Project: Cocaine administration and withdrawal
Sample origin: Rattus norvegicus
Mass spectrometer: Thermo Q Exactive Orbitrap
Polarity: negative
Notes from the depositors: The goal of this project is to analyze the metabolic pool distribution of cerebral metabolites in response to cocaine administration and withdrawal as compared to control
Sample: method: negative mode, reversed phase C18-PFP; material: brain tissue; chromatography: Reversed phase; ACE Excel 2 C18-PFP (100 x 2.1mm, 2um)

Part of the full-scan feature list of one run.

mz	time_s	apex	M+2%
773.0	44	4.4e4	-
708.9	44	3.2e4	-
876.9	44	3.0e4	-
618.0	44	2.3e4	-
516.1	44	2.2e4	-
146.1	44	1.7e4	-
523.1	44	1.2e4	-
532.9	44	9.1e3	-
586.1	44	5.5e3	-
801.6	44	5.4e3	-
866.1	44	5.2e3	-
889.1	45	4.7e4	-
599.0	45	4.4e4	-
715.2	45	3.9e4	-
444.0	45	3.3e4	-
425.1	45	3.2e4	-
281.0	45	2.8e4	-
547.0	45	2.2e4	-
611.3	45	2.0e4	-
941.1	45	1.9e4	-
960.1	45	1.9e4	-
309.1	45	1.8e4	-
631.2	45	1.7e4	-
986.2	45	1.7e4	-
805.0	45	1.6e4	-
491.0	45	1.6e4	-
528.0	45	1.5e4	-
412.1	45	1.3e4	-
856.9	45	1.3e4	-
956.1	45	1.2e4	-
819.4	45	1.2e4	-
869.8	45	1.2e4	-
974.1	45	1.1e4	-
432.3	45	9.5e3	-
891.2	45	8.0e3	-
637.1	45	7.8e3	-
968.1	45	7.3e3	-
767.2	45	6.9e3	-
753.9	45	5.7e3	-
221.1	45	4.4e4	-
206.1	45	1.9e4	-
992.2	45	1.8e4	-
697.1	45	1.6e4	-
702.1	45	1.6e4	-
800.0	45	1.2e4	-
665.0	45	1.1e4	-
207.1	45	1.1e4	-
225.9	45	1.0e4	-
871.3	45	9.6e3	-
768.2	45	8.9e3	-
686.0	45	8.0e3	-
626.0	45	7.2e3	-
219.2	45	5.5e3	-
561.4	45	5.1e3	-
355.1	45	3.0e4	-
354.2	45	2.4e4	-
423.2	45	2.1e4	-
456.0	45	1.8e4	-
313.2	45	1.5e4	-
97.0	45	1.0e4	-
220.0	45	1.0e4	-
350.1	45	1.0e4	-
767.9	45	7.4e3	-
100.1	45	6.0e3	-
844.9	46	1.8e4	-
283.3	46	1.3e4	-
562.1	46	8.2e3	-
465.2	46	8.1e3	-
227.1	46	5.5e3	-
158.1	46	3.0e4	-
450.1	46	1.4e4	-
159.1	46	1.3e4	-
468.2	46	7.2e3	-
380.1	46	6.1e3	-
732.1	46	5.9e3	-
671.1	46	5.1e3	-
606.0	47	2.3e4	-
485.0	47	1.3e4	-
225.1	47	1.0e4	-
215.2	47	5.8e3	-
233.2	47	1.5e4	-
382.1	47	6.3e3	-
648.0	47	5.7e3	-
212.1	47	5.3e3	-
144.1	48	2.3e4	-
188.1	48	2.0e4	-
316.2	48	4.3e4	9
365.2	48	4.2e4	-
278.1	48	1.8e4	-
367.1	48	1.7e4	-
242.2	48	1.1e4	-
527.0	48	9.3e3	-
442.0	48	8.2e3	-
228.1	48	7.3e3	-
398.1	48	6.8e3	-
413.3	48	6.2e3	-
610.0	48	6.2e3	-
466.1	48	5.7e3	-
420.0	48	5.1e3	-
160.1	48	4.1e4	-
414.0	48	3.1e4	-
351.0	48	2.1e4	-
239.2	48	1.7e4	-
196.1	48	1.5e4	-
305.1	48	1.3e4	-
251.1	48	1.1e4	-
469.3	48	1.0e4	-
372.1	48	1.0e4	-
259.3	48	1.0e4	-
267.1	48	9.8e3	-
407.4	48	9.6e3	-
373.2	48	7.7e3	-
706.0	48	7.0e3	-
274.2	48	6.9e3	-
531.2	48	6.9e3	-
464.1	48	6.7e3	-
275.1	48	6.6e3	-
517.9	48	6.3e3	-
214.2	48	6.2e3	-
296.2	48	6.1e3	-
493.1	48	6.1e3	-
756.8	49	1.3e4	-
441.2	49	1.3e4	-
187.1	49	1.2e4	-
216.1	49	1.0e4	-
435.1	49	7.5e3	-
440.6	49	7.5e3	-
529.1	49	7.3e3	-
217.2	49	6.4e3	-
479.0	49	5.5e3	-
658.1	49	2.4e4	-
195.1	49	9.1e3	-
484.3	49	5.1e3	-
691.2	49	5.0e3	-
256.2	50	2.5e4	-
335.2	50	2.1e4	-
425.1	50	1.6e4	-
130.1	50	1.1e4	-
396.2	50	1.1e4	-
132.1	50	5.7e3	-
85.0	50	5.7e3	-
400.1	50	5.5e3	-
771.2	50	1.2e4	15
146.1	50	9.3e3	-
844.9	50	7.3e3	-
424.5	50	6.9e3	-
760.2	50	5.8e3	-
549.0	51	3.8e4	13
601.2	51	2.0e4	-
201.1	51	9.1e3	-
845.1	51	6.1e3	-
383.2	51	1.6e4	-
700.1	52	1.3e4	19
892.9	52	9.6e3	18
620.0	52	1.1e4	12
174.1	53	1.6e4	-
292.2	53	1.5e4	19
325.1	53	9.1e3	-
327.2	53	7.4e3	-
334.2	53	5.7e3	-
194.1	53	2.0e4	-
236.1	53	1.1e4	-
756.1	53	7.8e3	-
238.1	53	6.1e3	-
222.0	53	2.7e4	6
215.1	53	1.2e4	-
808.1	53	6.3e3	-
206.0	54	1.0e4	-
276.1	54	7.7e3	-
359.1	54	1.7e4	9
647.0	54	5.8e3	26
246.2	55	1.5e4	-
142.1	55	6.3e3	-
235.1	55	3.4e4	-
172.0	55	2.9e4	-
387.1	55	1.9e4	-
456.0	55	1.2e4	-
248.1	55	5.3e3	-
262.0	56	3.0e4	8
303.0	56	2.8e4	-
414.0	56	2.2e4	-
217.1	56	1.6e4	-
249.0	56	9.0e3	-
219.2	56	6.5e3	-
389.1	56	6.1e3	-
369.0	56	6.0e3	-
324.1	56	5.2e3	-
386.4	56	5.2e3	-
233.1	56	4.3e4	-
533.2	56	1.3e4	-
710.9	56	1.2e4	-
764.4	56	1.0e4	-
385.1	56	1.0e4	-
838.3	56	1.0e4	28
108.0	56	8.8e3	-
237.1	56	7.0e3	-
555.1	56	6.4e3	-
178.1	56	5.5e3	-
545.3	56	5.1e3	-
604.9	57	9.8e3	-
296.1	57	8.9e3	-
587.0	57	6.6e3	-
318.1	57	1.5e4	11
278.2	58	9.4e3	-
798.0	58	8.0e3	22
606.1	59	1.3e4	14
199.1	59	1.2e4	-
461.1	59	6.4e3	-
380.9	59	6.0e3	-
513.2	59	6.0e3	-
831.1	59	5.2e3	-
196.1	59	6.1e3	-
229.1	59	5.6e3	-
146.0	59	5.0e3	-
265.2	60	1.4e4	-
346.2	60	8.5e3	-
817.1	60	1.4e4	-
201.1	61	4.4e4	-
763.2	61	1.5e4	-
205.1	61	1.2e4	-
826.2	61	1.1e4	-
871.1	61	8.0e3	-
200.2	61	5.4e3	-
290.1	61	5.4e3	-
867.1	61	2.8e4	15
949.2	61	1.4e4	15
187.2	61	1.1e4	-
605.0	61	8.5e3	-
853.1	61	6.8e3	-
128.1	61	5.8e3	-
245.1	62	1.6e4	-
589.0	62	1.6e4	-
532.0	62	9.2e3	-
509.8	62	8.4e3	-
892.2	62	6.1e3	-
971.2	62	2.4e4	18
193.1	62	8.2e3	-
453.0	62	6.9e3	12
202.2	62	5.4e3	-
487.0	62	3.6e4	6
407.9	62	1.9e4	-
236.1	62	1.5e4	-
336.1	62	1.2e4	-
611.1	62	1.0e4	-
417.9	62	5.1e3	-
548.0	63	2.0e4	-
549.0	63	1.8e4	21
909.1	63	5.9e3	-
372.2	63	2.3e4	-
255.2	63	1.5e4	-
424.9	63	1.2e4	-
499.0	64	5.4e3	-
341.1	64	5.3e3	-
195.1	64	5.1e3	-
192.0	64	1.9e4	-
817.1	64	1.6e4	-
407.1	64	1.1e4	-
249.0	64	8.8e3	20
337.1	64	7.8e3	-
342.1	64	7.7e3	-
102.1	64	6.3e3	-
291.3	64	5.4e3	-
303.0	65	4.6e4	-
631.1	65	2.2e4	28
299.2	65	2.0e4	-
154.1	65	1.7e4	-
196.0	65	1.3e4	-
310.1	65	1.2e4	-
259.2	65	8.3e3	-
167.0	65	7.8e3	-
445.1	65	7.3e3	-
536.1	65	6.5e3	-
318.1	65	5.8e3	-
300.0	65	2.9e4	-
628.1	65	2.2e4	-
302.2	65	1.0e4	-
630.3	65	9.0e3	-
345.1	65	6.3e3	-
197.1	65	5.6e3	-
230.1	66	2.5e4	-
625.1	66	1.7e4	-
262.0	66	1.4e4	-
329.1	66	9.9e3	-
296.9	66	9.0e3	-
627.3	66	8.2e3	-
505.2	66	5.3e3	-
397.1	66	3.4e4	11
245.1	66	3.1e4	-
394.0	66	2.8e4	20
215.1	66	8.8e3	-
256.2	66	7.7e3	-
212.0	66	7.6e3	-
621.9	66	6.1e3	-
376.1	67	1.8e4	-
767.0	67	1.1e4	-
872.9	67	1.1e4	15
177.0	67	5.4e3	-
145.0	67	1.2e4	-
217.1	67	1.1e4	-
402.3	67	5.5e3	-
121.0	68	2.2e4	-
347.1	68	1.8e4	-
253.1	68	1.7e4	-
242.1	68	1.3e4	-
271.1	68	7.9e3	-
337.1	68	1.4e4	-
918.3	68	5.3e3	-
377.2	69	4.7e4	-
357.1	69	3.7e4	16
791.4	69	1.8e4	-
413.2	69	1.6e4	-
254.1	69	1.4e4	-
362.1	70	2.8e4	-
183.0	70	2.5e4	-
165.0	70	1.4e4	-
299.1	71	4.5e4	5
322.2	72	6.5e3	-
251.1	72	5.9e3	-
233.1	72	6.6e3	-
277.1	73	9.5e3	-
286.0	73	7.4e3	-
577.3	73	1.2e4	-
553.0	73	1.1e4	17
170.1	73	5.6e3	-
182.0	74	6.3e3	-
276.1	74	3.7e4	-
925.2	74	2.2e4	20
361.1	74	2.2e4	-
248.1	74	1.8e4	-
161.0	74	1.2e4	-
359.1	74	1.2e4	-
996.0	74	1.1e4	18
187.1	74	6.7e3	-
412.0	74	6.4e3	-
216.2	75	1.4e4	21
203.0	75	7.4e3	-
167.1	75	6.8e3	-
304.0	75	5.3e3	-
270.9	75	7.8e3	17
405.2	76	7.1e3	-
544.2	77	1.5e4	8
494.9	77	9.3e3	-
747.1	77	5.8e3	-
358.1	78	1.1e4	-
494.3	78	2.6e4	-
223.1	78	1.8e4	-
929.2	78	6.7e3	-
299.1	78	5.4e3	-
245.2	79	3.7e4	-
329.2	79	6.1e3	-
288.0	79	7.9e3	-
484.8	79	6.0e3	-
210.2	80	6.4e3	-
230.2	80	8.8e3	-
461.2	80	8.2e3	-
335.1	81	9.4e3	-
149.0	81	3.6e4	-
575.3	81	1.7e4	-
576.0	81	1.6e4	-
337.1	82	1.6e4	-
407.1	82	6.1e3	18
215.1	82	5.1e3	-
656.3	82	3.0e4	-
398.2	82	1.8e4	6
137.0	82	8.1e3	-
370.2	83	2.7e4	-
273.2	83	1.2e4	-
841.3	83	2.4e4	-
385.2	83	2.1e4	-
515.1	83	1.5e4	-
473.1	83	6.5e3	-
885.3	83	5.2e3	-
344.1	84	3.9e4	-
883.7	84	2.7e4	-
148.1	84	8.8e3	-
902.3	84	8.2e3	-
965.4	84	8.0e3	-
842.0	84	6.6e3	-
213.1	84	5.7e3	-
581.3	84	1.4e4	8
116.0	84	1.3e4	-
661.9	84	9.8e3	-
579.2	84	9.4e3	-
930.3	84	5.4e3	-
401.2	84	3.2e4	-
188.1	84	1.8e4	-
358.2	84	1.4e4	-
859.2	84	9.6e3	-
362.2	84	6.0e3	-
274.2	85	1.3e4	-
539.0	85	1.2e4	-
550.4	85	8.4e3	-
260.2	85	4.4e4	5
521.3	85	3.3e4	-
194.1	85	3.2e4	-
698.0	85	1.2e4	-
472.3	85	7.9e3	-
225.2	85	7.2e3	-
503.2	85	5.5e3	-
546.3	86	8.3e3	30
